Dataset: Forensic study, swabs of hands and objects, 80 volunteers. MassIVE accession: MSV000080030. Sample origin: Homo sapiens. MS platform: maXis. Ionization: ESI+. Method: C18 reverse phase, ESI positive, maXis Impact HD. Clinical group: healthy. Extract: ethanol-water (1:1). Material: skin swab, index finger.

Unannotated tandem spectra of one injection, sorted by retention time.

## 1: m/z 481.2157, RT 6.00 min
M/Z,height
106.020,17
109.098,18
111.113,18
137.110,13
147.106,18
173.114,20
207.118,17
221.129,14
227.196,17
227.216,18
243.121,20
243.158,24
245.149,14
251.079,14
261.170,35
287.191,37
288.201,28
293.844,18
305.270,14
331.220,39
341.258,18
350.308,22
350.366,20
375.238,68
401.255,67
402.268,28
419.264,37
481.211,100

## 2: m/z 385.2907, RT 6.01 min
M/Z,height
96.047,15
97.100,17
109.028,15
115.096,16
117.094,16
121.103,23
123.111,15
153.087,25
193.087,15
199.146,13
210.114,14
215.023,13
230.138,20
238.190,14
267.232,13
269.241,14
291.267,14
292.194,17
293.222,17
321.277,19
325.761,17
327.082,30
341.183,15
348.297,13
368.310,16
383.179,18
383.262,16
385.289,100

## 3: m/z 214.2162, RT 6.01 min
M/Z,height
81.031,15
99.044,26
125.986,17
143.993,18
166.996,13
182.107,24
190.104,21
214.217,100

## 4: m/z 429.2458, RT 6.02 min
M/Z,height
111.046,11
115.077,10
123.080,9
129.052,9
133.085,11
173.135,10
189.015,10
189.168,11
195.114,9
203.178,9
207.131,11
211.927,9
213.182,9
215.125,9
235.205,9
236.175,8
284.189,9
298.274,28
299.272,16
308.292,100
308.781,9
309.295,40
311.322,9
340.197,8
350.106,9
381.340,9
427.349,57
427.418,12

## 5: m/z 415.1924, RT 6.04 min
M/Z,height
91.050,37
107.093,25
121.103,25
125.102,20
136.918,23
154.935,33
155.076,22
165.136,28
172.949,26
179.973,24
181.159,23
185.092,100
185.121,37
190.951,39
191.170,23
203.101,38
204.102,20
213.958,21
219.130,25
235.741,25
279.105,24
287.183,20
294.209,21
351.149,32
369.163,99
380.289,21
387.167,55
395.210,20

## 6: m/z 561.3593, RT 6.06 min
M/Z,height
123.115,5
133.086,4
149.061,6
171.111,5
175.078,5
189.155,6
210.122,5
221.138,4
226.108,5
227.119,8
227.200,4
245.229,5
279.231,4
282.262,5
317.210,4
351.226,4
353.206,4
355.190,4
361.193,9
467.312,5
478.299,4
492.004,4
510.010,4
541.328,5
551.266,4
558.355,5
559.375,5
561.359,100

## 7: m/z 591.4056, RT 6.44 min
M/Z,height
77.071,5
85.098,4
89.062,4
96.016,4
109.061,5
124.081,4
133.103,4
177.083,5
221.147,4
229.809,4
230.150,5
234.157,4
245.138,5
261.042,4
265.169,4
304.205,5
307.187,5
307.256,4
309.193,4
399.297,9
400.315,5
401.300,4
415.314,4
512.423,11
513.418,4
584.850,8
589.315,5
591.405,100

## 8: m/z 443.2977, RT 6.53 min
M/Z,height
95.046,4
103.052,6
119.090,6
131.079,5
133.083,4
151.111,4
171.100,7
171.129,4
177.110,6
195.167,6
225.213,5
231.140,5
239.169,5
243.115,5
269.195,7
275.273,4
286.183,7
291.213,4
308.310,6
317.253,10
338.338,6
397.223,7
406.157,6
427.351,5
433.124,5
441.264,13
441.761,7
443.296,100

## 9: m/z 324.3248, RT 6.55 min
M/Z,height
95.085,13
155.971,13
177.099,14
185.154,16
216.115,18
235.196,10
247.235,16
250.843,8
261.225,15
261.755,2
263.211,11
267.996,14
284.263,18
291.226,2
299.848,3
307.263,8
324.326,100

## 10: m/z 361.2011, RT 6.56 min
M/Z,height
95.085,16
109.063,15
110.101,14
121.064,12
137.126,13
153.169,11
163.079,11
187.000,11
193.181,10
203.133,11
222.047,12
226.183,10
229.078,15
265.256,12
279.301,10
281.242,100
281.959,11
282.248,20
283.248,14
283.272,10
305.277,13
319.314,12
322.251,13
326.260,10
337.238,14
341.188,10
352.196,14
359.354,14

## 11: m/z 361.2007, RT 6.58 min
M/Z,height
90.050,30
109.096,32
122.103,28
161.094,22
165.901,39
175.081,24
175.110,34
181.156,35
183.026,23
199.158,22
210.128,27
213.136,18
213.159,30
215.123,19
216.133,26
217.113,33
229.129,24
262.157,29
265.253,23
281.240,100
281.304,28
281.758,20
282.252,20
283.262,28
301.119,20
319.239,33
359.331,22
359.372,26

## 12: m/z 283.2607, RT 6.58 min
M/Z,height
83.087,67
85.105,87
95.088,82
97.102,78
101.055,78
109.103,77
111.081,82
113.130,69
115.075,64
125.098,86
125.135,64
126.093,62
138.143,76
139.104,82
149.132,100
153.126,79
158.111,74
162.123,85
189.934,68
191.202,64
193.158,68
209.178,63
213.191,76
215.102,95
247.244,92
264.089,91
265.256,73
281.255,71

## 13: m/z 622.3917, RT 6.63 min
M/Z,height
85.102,31
139.154,32
157.100,36
165.019,32
165.080,34
167.120,39
171.116,35
172.100,35
219.056,34
223.144,38
227.138,31
243.152,35
249.149,36
255.231,36
281.242,43
294.700,31
321.196,33
333.111,38
351.171,35
371.207,34
561.371,34
619.310,52
619.401,60
619.436,100
620.319,57
620.419,89
620.455,71
622.390,67

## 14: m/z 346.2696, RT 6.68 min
M/Z,height
106.049,19
108.861,19
109.104,22
111.113,20
120.090,16
133.104,19
161.097,21
161.130,24
163.144,18
165.133,23
173.108,17
177.093,19
183.138,29
221.227,21
226.208,44
230.174,21
242.098,20
246.227,31
263.236,28
264.234,19
267.160,17
298.263,17
299.252,17
309.280,16
309.318,16
324.764,27
327.287,19
346.267,100

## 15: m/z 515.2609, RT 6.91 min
M/Z,height
89.062,5
121.103,5
133.090,6
147.871,5
153.127,5
187.049,5
210.122,6
219.130,6
255.241,4
279.194,4
282.178,4
283.275,5
318.089,5
353.281,5
381.756,4
395.309,6
425.716,5
435.367,6
436.321,6
436.401,11
437.377,6
451.294,5
452.304,5
470.286,5
481.409,6
512.431,10
513.401,5
515.259,100

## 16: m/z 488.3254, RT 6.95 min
M/Z,height
83.089,5
89.060,22
107.075,7
109.103,6
127.924,6
133.085,30
134.085,6
140.947,6
173.130,5
177.115,16
195.122,19
226.214,6
227.192,6
249.143,6
331.332,7
343.270,6
391.342,100
392.344,19
392.426,7
393.345,16
394.345,8
408.365,24
409.368,6
409.389,7
410.369,6
413.326,9
484.411,6
486.312,6

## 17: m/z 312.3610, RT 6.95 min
M/Z,height
76.042,2
82.984,2
125.098,2
125.126,2
137.129,3
151.107,3
161.090,2
195.061,2
203.145,2
205.156,2
212.191,2
214.954,3
224.140,2
234.264,3
239.239,4
239.271,2
247.301,2
253.179,3
268.250,3
268.276,3
268.305,2
274.077,4
275.781,4
282.948,2
293.252,2
296.259,2
310.709,3
312.362,100

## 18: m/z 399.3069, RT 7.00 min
M/Z,height
85.062,6
85.100,6
87.046,5
103.071,8
104.063,5
107.069,6
109.067,6
114.096,5
137.096,6
149.056,6
172.119,5
187.039,5
193.040,5
206.897,5
239.099,5
253.176,5
265.950,6
281.282,6
293.221,6
296.295,11
305.187,5
342.188,6
363.322,5
383.278,6
392.257,5
394.034,5
397.215,10
399.307,100

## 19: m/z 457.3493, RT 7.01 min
M/Z,height
123.038,4
135.116,3
144.091,3
149.100,3
169.156,3
188.101,3
191.197,4
198.113,3
210.117,4
229.948,3
239.243,3
244.188,4
245.056,4
249.203,3
275.106,6
276.147,4
276.200,3
326.308,9
351.223,3
356.225,3
441.242,3
443.826,3
445.150,4
449.797,3
454.209,4
455.297,73
455.389,5
457.349,100

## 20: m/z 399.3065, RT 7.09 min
M/Z,height
111.075,3
149.095,3
171.168,3
184.073,3
205.196,3
213.159,3
217.098,8
223.138,3
243.226,3
249.209,3
271.227,4
284.300,3
291.192,3
296.300,7
322.308,3
324.166,3
333.143,3
334.251,3
338.926,3
352.360,3
378.705,3
380.388,6
382.319,5
389.273,3
396.396,3
397.295,4
397.431,3
399.307,100

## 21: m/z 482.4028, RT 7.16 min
M/Z,height
89.058,15
97.099,4
99.114,4
113.130,3
122.939,4
125.131,6
133.085,38
134.089,4
135.097,5
177.110,9
183.196,4
195.124,4
221.135,5
227.233,7
228.245,4
239.142,4
271.258,4
283.170,14
283.261,4
312.252,4
352.321,8
354.336,4
422.356,6
465.378,100
466.380,22
467.385,6
479.500,4
482.402,67

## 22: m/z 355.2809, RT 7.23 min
M/Z,height
99.074,17
111.113,44
113.079,17
133.094,16
135.116,23
137.098,26
137.129,18
139.110,22
145.107,23
149.083,24
152.086,19
161.127,18
177.168,17
181.108,16
203.128,21
246.230,18
247.189,16
261.238,17
293.249,15
312.692,17
326.307,22
331.302,54
332.307,33
333.311,16
336.297,20
339.291,16
349.323,17
355.280,100

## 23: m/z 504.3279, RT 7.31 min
M/Z,height
99.045,45
135.095,34
135.127,39
174.046,27
175.120,21
178.111,21
210.120,21
222.969,22
307.260,21
312.190,26
338.188,29
350.300,22
386.365,24
387.198,21
404.381,36
407.340,23
411.286,30
427.344,44
449.397,27
465.320,27
468.337,28
485.344,34
493.316,27
493.826,29
501.356,62
502.293,26
502.349,63
504.328,100

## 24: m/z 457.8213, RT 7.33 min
M/Z,height
89.064,30
99.086,41
109.103,30
143.112,32
166.083,32
199.119,47
201.161,32
210.114,36
217.110,29
232.126,29
233.057,31
249.140,28
323.684,34
326.308,100
327.302,51
329.194,34
339.332,39
340.330,30
351.197,58
352.354,43
361.329,33
366.223,28
420.264,30
421.369,30
435.378,30
449.315,32
450.806,32
455.193,31

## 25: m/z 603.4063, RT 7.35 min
M/Z,height
138.139,14
141.096,18
177.049,18
177.107,17
187.148,15
213.114,30
213.142,16
226.037,17
240.158,23
255.201,16
261.209,17
290.173,15
313.275,14
330.143,18
345.236,20
350.247,17
350.747,17
351.264,15
359.283,17
437.292,21
495.362,16
500.330,21
523.360,20
547.383,14
565.337,14
585.375,15
601.385,26
603.409,100

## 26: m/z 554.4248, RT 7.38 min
M/Z,height
85.106,21
87.043,49
88.046,15
113.058,17
113.145,19
121.100,18
125.100,15
127.073,17
131.066,18
136.116,16
171.137,15
185.135,16
225.124,15
251.111,16
271.113,15
271.205,15
283.261,14
290.159,14
315.246,14
369.249,14
369.731,15
471.357,28
485.256,19
497.265,19
511.265,15
537.401,24
552.370,23
554.427,100

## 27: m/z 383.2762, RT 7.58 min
M/Z,height
97.069,6
105.918,5
107.073,4
111.122,7
124.119,6
147.037,6
155.104,5
157.093,6
159.125,7
161.123,7
173.127,5
175.147,7
181.127,6
193.195,4
211.156,8
213.154,7
233.185,5
244.002,6
285.266,4
325.269,10
333.115,6
341.053,5
364.406,4
367.338,5
381.201,5
381.264,5
381.308,5
383.275,100

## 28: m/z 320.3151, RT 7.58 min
M/Z,height
89.062,36
107.067,39
151.121,37
159.007,26
159.115,30
172.988,32
194.862,47
229.045,33
237.166,33
266.145,25
281.255,22
300.286,4
301.138,31
303.288,100
303.342,30
304.284,33
304.375,10
304.920,26

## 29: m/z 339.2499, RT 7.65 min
M/Z,height
85.063,16
111.122,32
130.964,22
199.156,16
240.232,18
241.809,6
263.289,27
273.288,20
295.264,23
303.065,10
314.146,26
321.175,13
328.390,30
337.099,26
337.206,29
337.255,17
337.677,14
339.251,100

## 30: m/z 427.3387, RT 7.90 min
M/Z,height
89.062,13
95.087,9
110.095,13
119.084,10
147.126,10
153.100,12
167.050,12
174.128,11
176.151,9
178.159,16
191.178,9
215.176,9
226.178,9
228.275,10
281.149,13
298.171,11
298.274,12
318.196,15
322.301,18
323.312,9
324.332,10
334.066,10
345.295,11
350.293,12
387.258,9
425.201,9
425.323,10
427.334,100
